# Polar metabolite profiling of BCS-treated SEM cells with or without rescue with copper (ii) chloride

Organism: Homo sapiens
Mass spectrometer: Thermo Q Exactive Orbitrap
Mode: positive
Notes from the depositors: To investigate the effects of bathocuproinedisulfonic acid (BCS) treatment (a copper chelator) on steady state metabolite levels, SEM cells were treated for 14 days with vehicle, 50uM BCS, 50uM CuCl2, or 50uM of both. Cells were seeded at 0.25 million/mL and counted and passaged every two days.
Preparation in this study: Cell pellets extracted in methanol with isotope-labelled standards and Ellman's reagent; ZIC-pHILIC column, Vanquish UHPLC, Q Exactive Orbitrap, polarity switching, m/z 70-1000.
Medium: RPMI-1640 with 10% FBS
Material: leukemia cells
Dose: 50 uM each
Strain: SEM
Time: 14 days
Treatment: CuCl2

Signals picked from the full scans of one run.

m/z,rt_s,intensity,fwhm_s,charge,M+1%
219.057,137,4.1e5,9,-,-
165.112,137,3.4e5,6,-,-
193.134,137,3.2e5,13,-,-
131.049,137,3.0e5,7,-,-
518.004,137,2.9e5,9,-,-
539.189,137,2.9e5,7,-,-
370.014,137,2.8e5,6,-,-
177.054,137,1.9e5,13,-,-
313.967,139,5.9e5,6,-,-
184.060,139,5.8e5,6,-,-
179.128,139,5.6e5,6,-,-
451.061,139,4.9e5,6,-,-
400.242,139,4.6e5,9,-,-
237.160,139,4.5e5,7,-,-
144.138,139,3.2e5,123,-,-
532.011,139,2.9e5,6,-,-
152.107,139,2.9e5,24,-,-
280.238,139,2.4e5,6,-,-
253.154,139,2.4e5,19,-,-
343.116,139,2.3e5,7,-,-
156.081,139,2.1e5,10,-,-
213.123,139,1.9e5,58,-,-
198.112,139,1.8e5,18,-,-
281.149,139,1.8e5,7,-,-
200.128,139,1.5e5,16,-,-
151.039,139,1.5e5,22,-,-
182.117,139,1.4e5,10,-,-
182.081,139,1.3e5,16,-,-
91.054,139,1.2e5,33,-,-
310.248,140,7.8e5,6,-,-
167.107,140,7.1e5,7,-,-
133.076,140,6.2e5,4,-,-
227.128,140,5.8e5,6,-,-
308.069,140,5.0e5,6,-,-
295.164,140,4.8e5,6,-,-
211.108,140,4.5e5,6,-,-
196.097,140,3.9e5,7,-,-
177.066,140,3.8e5,4,-,-
280.100,140,3.7e5,7,-,-
535.023,140,3.6e5,4,-,-
227.102,140,3.6e5,9,-,-
153.102,140,3.4e5,7,-,-
194.118,140,3.3e5,49,-,-
503.106,140,3.3e5,6,-,-
341.169,140,3.3e5,6,-,-
197.092,140,3.2e5,51,-,-
136.039,140,3.2e5,9,-,-
185.117,140,3.1e5,9,-,-
170.117,140,3.0e5,87,-,-
215.139,140,3.0e5,6,-,-
186.112,140,2.9e5,9,-,-
258.170,140,2.7e5,19,-,-
142.123,140,2.7e5,18,-,-
304.109,140,2.6e5,6,-,-
179.070,140,2.5e5,13,-,-
181.097,140,2.5e5,18,-,-
158.117,140,2.4e5,12,-,-
142.086,140,2.3e5,59,-,-
156.102,140,2.2e5,18,-,-
136.076,140,2.1e5,10,-,-
165.066,140,2.0e5,6,-,-
140.107,140,1.9e5,13,-,-
199.097,140,1.8e5,27,-,-
213.160,140,1.8e5,98,-,-
126.091,140,1.7e5,10,-,-
307.189,140,1.7e5,7,-,-
123.092,140,1.6e5,56,-,-
285.112,140,1.6e5,15,-,-
187.097,140,1.4e5,36,-,-
202.144,140,1.3e5,13,-,-
135.080,140,1.2e5,10,-,-
133.086,142,6.8e5,15,-,-
177.112,142,5.2e5,13,-,-
128.107,142,2.2e5,30,-,-
184.133,142,1.9e5,9,-,-
283.029,142,1.6e5,18,-,-
270.115,142,1.4e5,60,-,-
168.102,143,1.3e5,28,-,-
194.081,145,5.8e5,33,-,-
234.077,145,5.1e5,61,-,-
129.102,145,2.3e5,91,-,-
174.112,145,1.9e5,30,-,-
132.102,145,1.2e5,20,-,-
161.107,145,9.4e4,51,-,-
123.040,145,9.0e4,32,-,-
160.133,146,2.0e5,69,-,-
208.108,146,1.0e5,38,-,-
754.564,146,8.7e4,12,-,-
159.157,146,8.2e4,58,-,-
217.105,148,2.0e5,11,-,-
290.094,148,1.3e5,20,-,-
314.180,148,1.2e5,6,-,-
159.185,148,1.1e5,70,-,-
272.185,148,1.0e5,21,-,-
794.561,148,9.5e4,9,-,-
270.148,148,8.8e4,30,-,-
102.055,148,7.2e4,12,-,-
141.066,149,4.8e5,15,-,-
139.123,149,3.5e5,18,-,-
175.148,149,1.0e5,120,-,-
206.139,149,8.7e4,17,-,-
209.044,149,8.6e4,15,-,-
197.081,151,4.2e5,14,-,-
218.081,151,1.4e5,17,-,-
250.051,151,1.3e5,58,-,-
297.180,151,1.0e5,23,-,-
238.199,151,8.5e4,15,-,-
116.143,151,7.6e4,14,-,-
121.076,152,3.4e5,15,-,-
124.076,154,7.2e5,12,-,-
207.017,154,2.0e5,95,-,-
207.113,154,8.8e4,12,-,-
787.660,154,8.3e4,12,-,-
230.139,154,7.1e4,51,-,-
181.026,155,5.8e5,12,-,-
169.133,155,4.5e5,18,-,-
214.107,155,3.6e5,18,-,-
315.174,155,2.9e5,95,-,-
297.107,155,2.7e5,12,-,-
172.097,155,2.5e5,21,-,-
449.336,155,1.5e5,58,-,-
198.053,155,1.3e5,9,-,-
174.204,155,1.3e5,75,-,-
239.078,155,1.2e5,9,-,-
284.112,155,1.0e5,9,-,-
117.070,155,1.0e5,76,-,-
160.076,155,9.3e4,11,-,-
209.013,155,8.0e4,26,-,-
109.101,155,7.2e4,23,-,-
227.055,157,6.1e5,14,-,-
239.055,157,5.6e5,15,-,-
277.010,157,2.9e5,12,-,-
126.055,157,2.1e5,14,-,-
205.097,157,1.3e5,20,-,-
191.128,157,1.3e5,83,-,-
215.055,157,1.2e5,9,-,-
195.065,157,1.2e5,12,-,-
172.054,157,1.1e5,11,-,-
249.037,157,1.0e5,6,-,-
342.117,157,9.1e4,8,-,-
150.074,157,7.4e4,14,-,-
261.037,158,4.9e5,12,-,-
166.050,158,2.2e5,12,-,-
90.091,158,2.0e5,111,-,-
193.002,158,2.0e5,92,-,-
178.986,158,7.5e4,15,-,-
359.370,158,7.4e4,27,-,-
148.087,158,7.3e4,9,-,-
162.055,160,5.1e5,11,-,-
110.060,160,4.5e5,15,-,-
98.060,160,1.2e5,12,-,-
194.997,160,1.0e5,54,-,-
462.361,160,8.5e4,48,-,-
203.082,160,8.5e4,20,-,-
367.077,160,7.8e4,30,-,-
208.016,161,5.1e5,29,-,-
140.034,161,2.3e5,18,-,-
112.076,161,1.6e5,101,-,-
183.113,161,1.6e5,35,-,-
186.124,161,8.5e4,44,-,-
186.095,161,8.2e4,17,-,-
182.045,161,8.0e4,15,-,-
441.269,161,7.5e4,12,-,-
210.013,163,1.5e5,24,-,-
226.159,163,8.9e4,44,-,-
192.138,163,8.6e4,29,-,-
178.050,163,8.2e4,21,-,-
123.055,164,7.0e5,15,-,-
116.016,164,4.3e5,47,-,-
198.076,164,3.9e5,14,-,-
127.050,164,3.1e5,14,-,-
307.045,164,1.4e5,17,-,-
109.076,164,9.6e4,11,-,-
569.009,164,9.3e4,20,-,-
299.951,164,8.6e4,17,-,-
80.049,164,8.1e4,21,-,-
151.090,164,7.4e4,9,-,-
130.086,166,5.6e5,21,-,-
170.045,166,3.5e5,18,-,-
438.219,166,1.8e5,79,-,-
188.055,166,1.6e5,20,-,-
107.070,166,1.4e5,33,-,-
286.248,166,1.2e5,105,-,-
370.166,166,1.1e5,69,-,-
350.156,166,9.8e4,64,-,-
151.091,166,8.9e4,8,-,-
282.132,166,8.1e4,18,-,-
146.117,166,7.7e4,47,-,-
341.169,166,6.9e4,14,-,-
294.054,167,6.1e5,32,1,14
366.074,167,5.3e5,35,-,-
191.081,167,2.0e5,14,-,-
432.038,167,1.8e5,20,-,-
356.036,167,1.3e5,35,-,-
223.096,167,1.1e5,20,-,-
313.048,167,9.9e4,11,-,-
211.060,167,9.8e4,15,-,-
97.076,167,7.3e4,6,-,-
433.029,167,6.6e4,8,-,-
165.048,169,1.9e5,14,-,-
295.037,169,8.5e4,12,-,-
150.055,169,8.1e4,9,-,-
243.133,169,6.7e4,6,-,-
100.076,170,5.2e5,38,-,-
131.082,170,1.9e5,12,-,-
136.100,170,1.2e5,12,-,-
210.076,170,8.0e4,17,-,-
212.055,170,7.8e4,9,-,-
165.102,170,7.7e4,18,-,-
413.021,170,7.2e4,32,-,-
568.989,172,2.6e5,24,-,-
376.058,172,2.3e5,17,-,-
219.026,172,2.0e5,14,-,-
489.089,172,1.5e5,20,-,-
158.027,172,1.4e5,15,-,-
155.118,172,1.4e5,39,-,-
188.038,172,1.1e5,18,-,-
217.107,172,1.1e5,77,-,-
206.066,172,1.1e5,14,-,-
242.175,172,6.5e4,12,-,-
298.096,173,6.5e5,12,-,-
175.053,173,4.6e5,15,-,-
169.049,173,3.2e5,18,-,-
506.256,173,1.9e5,136,-,-
232.081,173,1.7e5,24,-,-
409.014,173,1.7e5,33,-,-
445.381,173,1.3e5,96,-,-
229.034,173,1.1e5,9,-,-
199.144,173,1.1e5,20,-,-
225.160,173,9.2e4,21,-,-
302.243,173,8.2e4,50,-,-
329.152,173,6.3e4,15,-,-
208.154,175,5.8e5,12,-,-
721.502,175,4.1e5,87,1,52
518.256,175,2.5e5,97,-,-
338.080,175,2.4e5,17,-,-
235.107,175,2.4e5,11,-,-
349.109,175,2.1e5,24,-,-
155.034,175,1.9e5,17,-,-
254.108,175,1.7e5,86,-,-
192.069,175,1.5e5,18,-,-
136.062,175,1.3e5,23,-,-
435.218,175,1.2e5,69,-,-
164.082,175,1.1e5,29,-,-
208.169,175,1.0e5,93,-,-
433.145,175,9.7e4,8,-,-
412.388,175,9.3e4,41,-,-
503.230,175,9.2e4,8,-,-
236.103,175,7.7e4,18,-,-
161.071,175,7.6e4,14,-,-
257.077,175,6.8e4,12,-,-
221.092,175,6.4e4,30,-,-
475.073,176,7.1e5,18,1,20
355.062,176,6.8e5,12,1,23
157.061,176,4.8e5,11,-,-
168.065,176,4.8e5,18,-,-
184.060,176,4.0e5,20,-,-
72.044,176,3.1e5,9,-,-
355.004,176,2.9e5,21,-,-
307.099,176,2.8e5,26,-,-
157.049,176,2.4e5,18,-,-
166.086,176,2.4e5,20,-,-
174.076,176,2.2e5,15,-,-
182.092,176,1.8e5,9,-,-
180.065,176,1.4e5,35,-,-
341.042,176,1.3e5,20,-,-
178.061,176,1.1e5,18,-,-
455.177,176,1.1e5,36,-,-
167.034,176,1.1e5,84,-,-
114.055,176,1.1e5,27,-,-
228.086,176,9.3e4,14,-,-
296.087,176,9.3e4,20,-,-
239.102,176,7.6e4,27,-,-
298.127,176,7.1e4,18,-,-
283.165,176,6.3e4,11,-,-
74.060,178,7.1e5,14,-,-
183.076,178,6.9e5,11,-,-
324.064,178,3.7e5,30,-,-
110.071,178,3.2e5,11,-,-
196.060,178,3.1e5,26,-,-
152.082,178,3.1e5,25,-,-
211.071,178,2.9e5,40,-,-
147.092,178,2.7e5,120,-,-
140.071,178,2.5e5,14,-,-
189.066,178,2.4e5,34,-,-
184.097,178,1.8e5,11,-,-
188.128,178,1.7e5,66,-,-
190.050,178,1.7e5,155,-,-
100.039,178,1.4e5,11,-,-
139.039,178,8.9e4,34,-,-
216.087,178,8.4e4,8,-,-
181.049,179,7.5e5,12,-,-
134.081,179,4.4e5,15,-,-
135.055,179,2.8e5,15,-,-
90.055,179,1.6e5,18,-,-
145.043,179,1.3e5,18,-,-
156.079,179,1.2e5,6,-,-
347.079,179,9.8e4,36,-,-
168.077,179,8.7e4,14,-,-
156.991,179,7.9e4,64,-,-
257.149,179,6.9e4,14,-,-
214.984,179,6.8e4,19,-,-
249.184,179,6.1e4,12,-,-
131.118,179,6.1e4,9,-,-
143.081,181,2.3e5,15,-,-
189.087,181,1.8e5,12,-,-
218.081,181,1.2e5,21,-,-
255.170,181,1.0e5,28,-,-
172.169,181,7.5e4,25,-,-
200.055,182,3.3e5,18,-,-
181.097,182,7.4e4,9,-,-
253.191,182,7.2e4,9,-,-
272.185,182,6.8e4,24,-,-
297.107,182,6.4e4,11,-,-
219.174,182,6.1e4,10,-,-
415.008,182,6.0e4,15,-,-
235.060,184,4.9e5,15,-,-
203.175,184,3.7e5,63,-,-
273.108,184,2.0e5,19,-,-
159.076,184,1.1e5,30,-,-
200.128,184,7.1e4,19,-,-
196.126,184,6.5e4,17,-,-
125.017,185,5.5e5,13,-,-
142.043,185,3.2e5,12,-,-
124.039,185,1.0e5,40,-,-
504.887,185,7.8e4,12,-,-
107.070,185,7.4e4,16,-,-
84.064,185,6.8e4,12,-,-
387.103,187,1.2e5,22,-,-
229.154,187,9.5e4,62,-,-
246.170,188,3.6e5,25,-,-
152.047,188,3.6e5,159,-,-
189.196,188,2.0e5,89,-,-
120.065,188,1.6e5,30,-,-
141.102,188,1.5e5,33,-,-
167.093,188,1.5e5,31,-,-
537.020,188,9.2e4,45,-,-
213.076,188,9.0e4,16,-,-
97.040,188,8.3e4,7,-,-
112.039,188,8.0e4,18,-,-
328.101,188,7.9e4,10,-,-
130.050,190,2.1e5,30,-,-
157.170,190,1.3e5,46,-,-
386.162,190,1.3e5,77,-,-
519.259,190,9.6e4,45,-,-
326.086,190,8.8e4,7,-,-
261.121,190,6.7e4,10,-,-
168.011,190,6.0e4,13,-,-
247.021,191,2.9e5,10,-,-
693.987,191,9.3e4,12,-,-
262.995,193,3.5e5,10,-,-
138.055,193,2.3e5,68,-,-
761.985,193,2.1e5,27,-,-
191.143,193,7.3e4,22,-,-
190.107,194,1.6e5,142,-,-
253.082,194,1.5e5,41,-,-
215.139,194,1.2e5,39,-,-
499.882,194,9.5e4,21,-,-
218.102,194,7.1e4,10,-,-
113.023,196,5.1e5,10,-,-
214.071,196,1.9e5,24,-,-
257.066,196,1.9e5,18,-,-
148.097,196,1.2e5,19,-,-
529.999,196,1.1e5,10,-,-
250.093,196,8.9e4,10,-,-
146.081,197,2.3e5,21,-,-
295.210,197,6.0e4,21,-,-
500.875,199,1.1e5,40,-,-
199.071,199,1.1e5,69,-,-
171.065,199,9.1e4,10,-,-
119.060,199,8.5e4,10,-,-
164.067,199,7.9e4,30,-,-
225.087,199,7.3e4,13,-,-
215.102,200,7.4e5,21,1,12
97.076,200,7.2e5,16,-,-
498.879,200,5.2e5,37,-,-
190.097,200,3.5e5,31,-,-
483.907,200,2.0e5,34,-,-
254.084,200,1.5e5,76,-,-
472.914,200,1.3e5,22,-,-
233.092,200,1.0e5,34,-,-
333.071,200,7.5e4,18,-,-
185.117,200,6.2e4,10,-,-
243.112,202,8.0e5,15,-,-
162.076,202,6.9e5,24,-,-
126.055,202,5.8e5,26,-,-
187.071,202,5.5e5,19,-,-
170.045,202,4.6e5,21,-,-
461.358,202,3.5e5,80,-,-
199.108,202,2.9e5,45,-,-
140.082,202,2.5e5,19,-,-
212.103,202,1.8e5,32,-,-
219.076,202,1.2e5,15,-,-
248.058,202,1.2e5,16,-,-
441.269,202,1.0e5,35,-,-
240.086,202,9.7e4,24,-,-
115.075,202,9.6e4,83,-,-
194.092,202,8.8e4,16,-,-
910.845,203,7.4e5,23,1,36
594.040,203,7.2e5,18,1,28
